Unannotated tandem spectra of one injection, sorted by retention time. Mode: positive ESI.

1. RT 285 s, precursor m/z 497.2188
mz  Relative intensity
117.0745  4
131.0898  2
133.1068  4
157.1068  3
175.1188  4
259.1035  6
261.1193  100
262.1221  14
317.1479  4
377.1709  10
378.1722  2
437.1944  14
438.1965  3
497.2193  16

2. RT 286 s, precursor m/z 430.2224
mz  Relative intensity
89.0632  3
105.0376  12
113.0639  6
115.0437  2
125.1008  2
131.0891  4
133.1069  3
149.0649  100
150.0696  12
159.0716  5
175.1181  12
193.0922  5
235.1416  23
247.1265  3

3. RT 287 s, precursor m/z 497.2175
mz  Relative intensity
117.0741  11
131.0894  4
133.1058  5
157.1069  4
175.1175  8
235.1416  2
257.1228  5
259.1031  43
260.1070  5
261.1193  100
262.1215  11
317.1475  13
318.1509  2
377.1707  22
378.1729  5
437.1935  31
438.1969  8
497.2174  38

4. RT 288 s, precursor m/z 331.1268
mz  Relative intensity
93.0745  3
95.0901  5
97.0675  5
102.0582  2
105.0370  29
107.0887  2
123.0846  11
133.1057  4
135.0858  2
141.0991  4
147.1226  2
149.0649  100
149.1001  2
150.0671  11
151.0790  3
197.0164  3
215.0318  4
331.1276  44

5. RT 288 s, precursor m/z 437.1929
mz  Relative intensity
125.0992  11
126.1037  5
175.1181  19
189.1187  7
190.1218  5
227.1345  9
228.1396  10
235.1414  36
236.1429  5
245.1460  10
246.1505  12
317.1468  9
377.1696  23
378.1754  5
435.1781  100
435.2493  6
435.2860  7
437.1933  16

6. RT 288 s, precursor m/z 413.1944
mz  Relative intensity
83.0895  32
97.1046  81
105.0368  14
107.0890  22
109.1050  10
117.0747  8
125.1004  100
131.0890  10
135.0838  13
143.1113  10
149.0649  64
153.0965  18
157.1068  9
171.1087  42
175.1179  14
189.1186  76
227.1357  52
235.1400  14

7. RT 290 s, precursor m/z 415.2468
mz  Relative intensity
81.0722  10
83.0890  22
97.1046  57
98.1085  5
105.0726  6
107.0887  24
109.1057  6
125.1004  100
126.1039  8
131.0911  7
135.0855  11
143.1109  9
149.0640  18
153.0973  14
171.1078  28
189.1181  30
227.1351  27
415.2482  34

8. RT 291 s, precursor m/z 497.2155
mz  Relative intensity
117.0741  4
126.0269  7
133.1055  7
173.1016  4
175.1176  14
201.1688  4
235.1400  11
243.1540  7
259.1014  13
261.1185  100
262.1203  13
317.1467  10
377.1691  27
378.1705  6
437.1925  32
438.1932  6
464.2979  13
497.2156  41

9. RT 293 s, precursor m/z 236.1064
mz  Relative intensity
95.0517  5
97.1041  5
105.0374  100
131.0048  6
149.0154  7
153.0262  11
163.0797  17
171.0382  18
183.0370  5
189.0496  36
193.0447  5
199.0674  8
201.0494  14
207.0603  13
209.0552  17
215.0700  6
219.0601  5
227.0679  49

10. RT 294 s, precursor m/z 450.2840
mz  Relative intensity
97.1049  17
107.0886  6
125.1001  41
126.1043  5
143.1111  5
153.0950  8
171.1073  21
189.1177  39
190.1220  5
227.1338  100
228.1386  14
245.1460  56
246.1501  6
397.2324  18
415.2458  29
416.2498  6
447.2509  4
447.2844  4

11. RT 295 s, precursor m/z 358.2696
mz  Relative intensity
81.0732  14
85.0314  36
93.0739  10
95.0887  32
105.0362  76
109.1038  11
119.0917  18
123.1209  8
133.1042  8
137.0999  8
137.1388  22
144.1051  25
161.1364  37
163.0799  100
164.0847  8
179.1482  20
197.1592  41
358.2690  68

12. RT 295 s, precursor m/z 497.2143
mz  Relative intensity
133.1044  8
157.1066  10
175.1165  19
193.1289  6
235.1397  20
253.2013  9
255.2194  8
259.1017  7
261.1170  100
262.1208  16
317.1461  17
351.1744  8
351.3162  11
377.1686  34
378.1686  7
437.1919  42
438.1938  11
497.2144  51

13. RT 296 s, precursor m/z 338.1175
mz  Relative intensity
85.0316  30
105.0359  32
135.0858  28
153.0940  32
159.1248  30
197.0175  68
215.0299  100
217.0749  24
245.0777  23
285.1093  29
318.2092  30
336.1967  25
336.2274  31
338.1162  94

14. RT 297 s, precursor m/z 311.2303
mz  Relative intensity
81.0724  7
91.0573  8
93.0731  8
105.0367  56
109.0700  9
109.1050  11
119.0881  8
125.0610  8
131.0870  8
133.1054  13
135.0843  10
139.1168  13
149.0642  100
149.1004  9
151.1163  8
163.1165  10
165.1329  10
293.2219  8

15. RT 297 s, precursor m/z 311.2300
mz  Relative intensity
81.0725  15
93.0727  13
95.0885  10
105.0366  55
107.0882  10
109.1048  12
123.0838  10
125.0639  9
133.1043  7
135.0825  7
139.1175  8
145.1048  8
149.0640  100
151.1165  8
165.0946  13
209.1219  8
215.0283  8
293.2202  11

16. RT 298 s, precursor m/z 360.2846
mz  Relative intensity
83.0882  7
85.0314  100
105.0362  58
107.0878  6
121.1051  6
125.1003  12
135.1212  6
144.1054  25
145.0544  26
155.1130  6
163.0798  69
163.1519  12
164.0821  10
193.1282  6
204.1306  6
283.1975  13
358.2679  7
360.2840  78

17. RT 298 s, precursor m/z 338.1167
mz  Relative intensity
81.0731  21
85.0307  18
105.0364  56
109.0679  23
119.0894  22
121.1029  19
133.0671  25
133.1023  30
149.0653  56
151.0766  19
151.1141  19
197.0184  24
215.0328  43
285.0706  21
318.2487  20
336.1988  20
336.2605  19
338.1173  100

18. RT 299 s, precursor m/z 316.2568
mz  Relative intensity
85.0312  100
86.0344  4
105.0366  25
144.1056  15
149.0639  54
150.0670  7
155.1480  7
257.1824  10
258.1854  2
316.2574  27

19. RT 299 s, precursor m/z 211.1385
mz  Relative intensity
77.0418  7
81.0358  4
81.0719  3
83.0519  3
91.0543  2
93.0725  2
95.0511  12
105.0366  100
105.0724  4
106.0410  7
149.0633  49
150.0671  4
157.1031  2

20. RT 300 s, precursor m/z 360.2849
mz  Relative intensity
83.0889  10
85.0314  100
86.0336  6
105.0362  59
106.0400  7
121.1049  6
125.1009  7
135.0469  10
144.1066  28
145.0528  14
149.0637  15
163.0796  75
163.1507  6
164.0809  10
179.0750  28
215.0263  6
301.2088  5
360.2840  79

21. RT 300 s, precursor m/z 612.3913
mz  Relative intensity
84.0479  9
125.0993  5
126.0578  54
138.0590  42
144.0694  11
149.0614  5
168.0688  13
186.0802  15
204.0917  100
205.0924  7
261.1200  9
295.1575  11
296.1559  6
337.1143  14
387.2148  9
399.3311  7
609.3392  12
610.3214  5

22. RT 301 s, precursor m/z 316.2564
mz  Relative intensity
85.0312  50
86.0355  4
95.0882  2
105.0363  40
106.0401  3
144.1041  4
149.0634  100
150.0667  11
155.1476  3
257.1800  6
314.2401  2
316.2566  11

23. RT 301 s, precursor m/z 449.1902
mz  Relative intensity
121.0674  2
125.0989  3
131.0907  2
149.0630  3
149.1012  3
155.1084  2
189.1191  2
193.1244  2
215.0298  2
227.1278  2
229.0764  2
233.0828  3
240.1369  2
245.1382  2
327.1530  2
333.1024  8
447.2477  7
449.1897  100

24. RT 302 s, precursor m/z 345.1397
mz  Relative intensity
81.0722  4
97.0678  5
97.1036  4
105.0363  100
106.0411  11
109.1044  8
121.1043  5
123.0821  5
131.0874  5
133.1099  5
135.0477  8
149.0639  12
153.0956  6
163.0800  97
163.1159  6
164.0803  8
179.0726  12
345.1402  13

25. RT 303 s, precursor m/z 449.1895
mz  Relative intensity
121.1039  2
125.1006  4
139.1148  2
149.0641  2
171.1059  2
189.1159  2
203.1317  3
227.1347  3
233.0838  2
241.1526  2
245.1437  5
259.1587  4
290.2212  2
333.1028  22
334.1055  3
411.2455  2
447.2205  2
449.1884  100

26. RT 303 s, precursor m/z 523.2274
mz  Relative intensity
117.0724  19
143.0885  10
157.1045  8
159.1201  11
183.1214  10
201.1333  22
223.1172  10
261.1153  7
283.1367  9
343.1593  16
403.1833  37
404.1872  12
463.2057  100
464.2061  20
520.3058  7
521.2784  12
521.3215  15
523.2263  86

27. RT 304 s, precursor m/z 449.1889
mz  Relative intensity
97.1049  3
121.1040  2
125.0996  3
139.1146  3
149.0637  1
167.1103  1
185.1242  1
189.1164  2
203.1314  4
227.1345  4
233.0838  3
241.1493  3
245.1443  3
259.1606  3
333.1012  29
334.1068  5
447.2478  3
449.1884  100

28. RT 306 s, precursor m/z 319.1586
mz  Relative intensity
85.0317  2
97.0661  3
98.0698  2
105.0352  8
106.0410  2
141.0988  3
145.1072  2
149.0641  4
150.0663  3
151.0699  3
151.1147  4
197.0177  4
197.1189  23
198.1245  4
215.0289  3
319.1594  100

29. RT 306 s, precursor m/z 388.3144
mz  Relative intensity
85.0308  77
86.0341  3
97.0667  2
97.1036  3
107.0879  3
109.1029  4
121.1036  4
135.1194  5
144.1046  14
145.1083  2
149.1361  3
157.0545  2
191.1828  8
209.1948  10
255.1656  2
311.2281  30
312.2314  6
388.3143  100

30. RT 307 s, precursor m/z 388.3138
mz  Relative intensity
83.0878  3
85.0305  100
86.0341  6
95.0877  3
97.1021  2
109.1037  4
121.1041  7
123.1193  3
135.1195  7
139.1150  3
144.1043  17
149.1340  3
157.0545  2
191.1835  8
209.1935  9
311.2289  28
312.2314  4
388.3142  87

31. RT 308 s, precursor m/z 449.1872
mz  Relative intensity
89.0618  2
97.1027  2
105.0354  19
121.1034  2
125.0990  4
139.1135  4
149.0266  28
149.0629  100
150.0309  2
150.0657  9
193.0897  4
203.1316  3
227.1319  6
229.0733  2
241.1481  5
245.1418  3
259.1609  3
449.1883  17

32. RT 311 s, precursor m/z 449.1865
mz  Relative intensity
105.0345  14
133.0680  3
145.1040  3
149.0266  13
149.0625  44
149.0942  3
150.0664  5
212.2038  5
229.0725  28
241.1474  6
245.1412  4
261.1512  4
285.0735  3
327.1474  16
328.1540  5
447.2117  3
447.2467  5
449.1867  100

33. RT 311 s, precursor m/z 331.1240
mz  Relative intensity
85.0301  6
93.0731  2
95.0506  2
95.0893  4
105.0358  32
106.0401  3
107.0873  3
121.0310  43
122.0353  3
130.0886  2
133.1032  3
147.1210  3
149.0625  100
150.0664  12
165.0578  38
166.0591  4

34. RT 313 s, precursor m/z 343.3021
mz  Relative intensity
83.0882  5
85.0288  5
95.0873  7
105.0355  100
105.0728  7
106.0381  9
109.1042  5
135.0474  7
135.0831  7
149.0632  12
150.0658  5
163.0785  85
164.0812  12
183.1758  6
209.0618  7
215.0292  8
240.2371  71
241.2391  9

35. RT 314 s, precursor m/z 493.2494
mz  Relative intensity
105.0319  4
121.0670  4
125.0982  4
133.1051  5
149.0613  9
163.0782  3
189.1142  4
215.0259  5
227.1296  6
245.1447  9
249.1133  44
250.1178  7
267.1199  4
305.1403  24
306.1429  4
491.2358  5
491.2694  10
493.2508  100

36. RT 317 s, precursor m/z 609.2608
mz  Relative intensity
143.0888  11
144.0944  4
157.1027  5
169.1042  4
227.1466  26
228.1495  6
287.1682  6
309.1505  8
369.1729  11
387.1747  16
429.1923  13
430.2005  5
489.2172  31
490.2186  8
549.2405  68
550.2452  20
551.2476  6
609.2608  100

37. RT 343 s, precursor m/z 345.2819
mz  Relative intensity
85.0285  100
86.0316  4
105.0334  12
109.1008  2
129.0779  2
133.0266  3
144.1015  14
149.0604  4
163.0746  8
183.1734  8
229.1432  2
285.2061  13
286.2081  3
345.2819  10

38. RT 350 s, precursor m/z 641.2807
mz  Relative intensity
189.1070  5
227.1251  63
228.1271  7
245.0667  15
263.0777  20
301.0949  8
324.1370  7
337.1025  14
337.2308  5
338.1104  5
397.1475  6
415.1600  10
453.1752  82
454.1792  17
471.1881  37
472.1922  6
639.3250  6
641.2805  100

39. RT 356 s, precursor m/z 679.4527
mz  Relative intensity
199.1444  1
335.2167  2
337.1010  10
338.1055  1
341.1868  1
363.1177  3
364.1194  1
365.1331  23
365.1969  1
365.2219  2
366.1347  6
367.1367  1
367.2055  4
381.1250  1
431.1913  1
677.3437  1
677.4299  2
679.4535  100

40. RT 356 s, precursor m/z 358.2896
mz  Relative intensity
83.0854  4
85.0275  100
86.0315  6
95.0845  4
105.0328  31
109.0991  5
121.0272  36
122.0305  6
133.1014  5
144.0999  14
149.0582  5
161.1301  3
163.0736  34
164.0764  5
179.0684  24
197.1865  5
299.2200  18
358.2911  56

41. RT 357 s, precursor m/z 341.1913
mz  Relative intensity
95.0857  6
99.0787  4
105.0327  100
105.0698  3
106.0349  8
109.1002  5
117.0671  4
119.0830  5
147.0806  4
149.0585  8
154.9314  8
155.1038  4
161.0585  12
163.0730  88
164.0766  10
172.9391  4
190.9513  8
341.1865  7

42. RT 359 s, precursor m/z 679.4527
mz  Relative intensity
149.0595  2
335.2148  2
337.1009  58
338.1033  11
339.1055  3
363.1154  5
365.1322  100
365.1902  7
365.2267  10
366.1354  22
366.2295  2
367.1354  3
367.2058  11
677.4407  2
679.4528  100

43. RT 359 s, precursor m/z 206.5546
mz  Relative intensity
56.9674  7
77.0385  24
95.0484  24
105.0330  100
106.0411  6
116.9993  12
150.9818  15
151.9830  4
160.9909  14
168.9891  6
178.9994  47
184.0026  4
197.0088  71
198.0103  6
202.0144  5

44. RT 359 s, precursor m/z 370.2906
mz  Relative intensity
85.0278  98
86.0306  5
95.0844  6
97.0626  5
105.0314  20
107.0838  7
109.1000  10
121.0980  12
135.1152  9
144.0995  14
145.1021  7
149.0578  100
161.0576  5
163.0721  5
209.1874  7
311.2162  16
368.2719  5
370.2905  56

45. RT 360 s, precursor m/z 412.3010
mz  Relative intensity
81.0691  7
85.0277  12
93.0684  15
95.0854  7
107.0848  17
109.0988  16
111.0791  7
119.0823  9
121.0994  38
125.0917  6
135.0772  8
135.1154  28
144.1002  24
149.0575  37
150.0600  7
191.1770  34
209.1877  7
412.3000  100

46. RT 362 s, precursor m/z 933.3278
mz  Relative intensity
469.0407  8
619.2163  100
620.2195  35
621.2184  11
622.2185  2
637.2261  12
638.2307  4

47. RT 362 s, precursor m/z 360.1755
mz  Relative intensity
105.0321  31
106.0357  3
149.0576  100
150.0611  13

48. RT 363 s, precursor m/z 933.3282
mz  Relative intensity
469.0396  8
619.2155  100
620.2191  35
621.2181  11
622.2181  3
637.2254  11
638.2285  4

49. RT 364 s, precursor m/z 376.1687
mz  Relative intensity
105.0316  22
149.0572  100
150.0603  10

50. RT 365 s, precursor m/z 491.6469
mz  Relative intensity
105.0321  40
106.0354  3
149.0573  62
150.0607  8
178.9984  4
197.0086  6
215.0194  11
267.0496  6
273.0743  3
285.0597  9
334.0910  100
335.0935  11
345.0592  3
371.0741  12
372.0776  3
389.0839  10
475.0985  27
476.1025  8

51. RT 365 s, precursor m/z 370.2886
mz  Relative intensity
85.0276  100
86.0304  6
95.0838  4
97.0635  4
97.1005  3
105.0317  9
107.0839  3
109.0987  4
121.0983  8
135.1138  7
144.0993  24
149.0571  32
149.1277  4
191.1756  7
209.1876  5
245.0667  4
311.2200  14
370.2898  64

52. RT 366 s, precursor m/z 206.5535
mz  Relative intensity
77.0382  18
95.0475  22
105.0323  100
106.0345  5
116.9977  6
150.9825  16
160.9876  21
165.9895  4
178.9978  43
183.9991  7
197.0085  72

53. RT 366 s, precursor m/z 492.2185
mz  Relative intensity
105.0316  43
106.0351  4
149.0568  66
150.0603  7
178.9987  4
197.0082  7
215.0178  11
267.0491  8
273.0721  3
285.0591  10
334.0906  100
335.0930  12
336.0890  3
345.0575  3
371.0739  12
389.0827  8
475.0981  29
476.1011  7

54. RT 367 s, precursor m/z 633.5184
mz  Relative intensity
97.0985  2
105.0315  3
133.0989  2
141.1255  2
149.0569  100
150.0604  9
155.1033  2
155.1401  3
245.2221  6
263.2317  11
279.2263  2
281.2430  16
282.2447  3
299.2524  12
300.2574  3
315.1165  3
334.0894  3
337.0990  5

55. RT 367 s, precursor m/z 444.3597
mz  Relative intensity
85.0269  58
86.0311  2
95.0851  2
109.0993  3
121.0979  2
135.1131  2
144.0987  11
145.1007  2
149.0563  4
241.1377  2
247.2373  3
255.1573  2
265.2454  4
283.1850  2
311.2120  2
367.2766  16
368.2792  4
444.3588  100

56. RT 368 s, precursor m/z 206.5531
mz  Relative intensity
56.9658  7
77.0380  22
95.0475  22
105.0323  95
106.0354  10
116.9975  5
150.9802  19
160.9879  26
178.9978  41
197.0082  100
198.0090  7
202.0136  5

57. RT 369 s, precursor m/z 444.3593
mz  Relative intensity
83.0831  5
85.0271  84
86.0295  4
105.0321  13
105.0700  3
107.0812  3
121.0986  4
125.0944  5
135.1143  9
144.0993  14
149.0561  25
149.1275  4
201.1426  8
227.1221  4
245.1330  4
265.2470  5
367.2770  13
444.3581  100

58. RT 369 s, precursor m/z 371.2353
mz  Relative intensity
83.0841  11
85.0275  35
97.0985  43
105.0305  35
107.0841  23
109.0978  19
125.0930  65
127.1081  22
149.0569  100
171.0987  20
189.1071  23
227.0557  17
245.0651  39
246.0689  10
263.0735  39
301.0929  12
319.1013  11
371.2357  23

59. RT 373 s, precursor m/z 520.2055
mz  Relative intensity
99.0420  3
105.0313  13
149.0562  100
150.0597  11
184.0685  13
193.0810  8
337.1183  5

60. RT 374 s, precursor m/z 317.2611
mz  Relative intensity
105.0311  37
106.0342  3
149.0561  100
150.0597  11

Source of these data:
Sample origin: Homo sapiens
MS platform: maXis
Study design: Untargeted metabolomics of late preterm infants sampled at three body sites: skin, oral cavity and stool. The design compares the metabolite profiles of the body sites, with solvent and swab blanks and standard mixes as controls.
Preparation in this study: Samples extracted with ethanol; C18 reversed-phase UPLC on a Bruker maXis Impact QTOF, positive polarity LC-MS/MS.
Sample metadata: material: feces; clinical group: healthy late preterm infant; method: C18 RP-UPLC maXis Impact positive mode
Keywords: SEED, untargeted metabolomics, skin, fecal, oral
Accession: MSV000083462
